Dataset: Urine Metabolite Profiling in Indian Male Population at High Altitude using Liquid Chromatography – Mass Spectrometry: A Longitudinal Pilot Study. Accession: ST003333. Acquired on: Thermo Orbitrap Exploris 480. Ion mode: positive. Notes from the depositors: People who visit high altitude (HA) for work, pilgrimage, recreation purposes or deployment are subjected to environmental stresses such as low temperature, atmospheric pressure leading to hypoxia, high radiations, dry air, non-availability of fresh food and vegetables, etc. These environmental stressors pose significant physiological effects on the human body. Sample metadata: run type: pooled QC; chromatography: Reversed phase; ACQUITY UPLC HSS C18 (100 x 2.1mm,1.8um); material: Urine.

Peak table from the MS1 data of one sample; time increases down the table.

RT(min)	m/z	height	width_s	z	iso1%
7.21	507.280	6.3e6	6	-	-
7.21	319.227	6.3e6	7	-	-
7.21	295.227	5.9e6	7	-	-
7.21	532.312	5.9e6	6	-	-
7.21	261.112	5.8e6	4	-	-
7.21	430.244	5.7e6	8	-	-
7.21	279.123	5.4e6	5	-	-
7.21	387.202	5.2e6	5	-	-
7.21	471.259	5.1e6	5	-	-
7.21	392.192	4.1e6	11	-	-
7.21	353.196	3.6e6	14	-	-
7.21	369.191	3.2e6	9	-	-
7.21	525.270	3.2e6	5	-	-
7.21	293.211	3.2e6	19	-	-
7.21	215.164	2.8e6	15	-	-
7.21	542.296	2.8e6	4	-	-
7.21	404.228	2.6e6	11	-	-
7.21	181.122	2.6e6	26	-	-
7.21	529.263	2.4e6	8	-	-
7.22	245.117	1.9e7	4	-	-
7.22	764.406	1.8e7	4	-	-
7.22	201.164	1.3e7	5	1	14
7.22	444.223	1.2e7	8	-	-
7.22	237.185	1.2e7	5	1	20
7.22	408.223	1.1e7	7	1	19
7.22	360.275	1.1e7	4	-	-
7.22	263.128	1.0e7	4	-	-
7.22	395.207	8.9e6	4	-	-
7.22	298.165	7.6e6	4	-	-
7.22	336.181	5.3e6	4	-	-
7.22	227.107	5.2e6	4	-	-
7.22	506.205	5.1e6	4	-	-
7.22	478.171	4.7e6	4	-	-
7.22	281.139	4.5e6	8	-	-
7.22	428.301	4.4e6	6	-	-
7.22	412.197	4.1e6	4	-	-
7.22	265.180	3.9e6	46	-	-
7.22	324.181	3.4e6	4	-	-
7.22	358.168	3.2e6	4	-	-
7.22	502.301	2.9e6	8	-	-
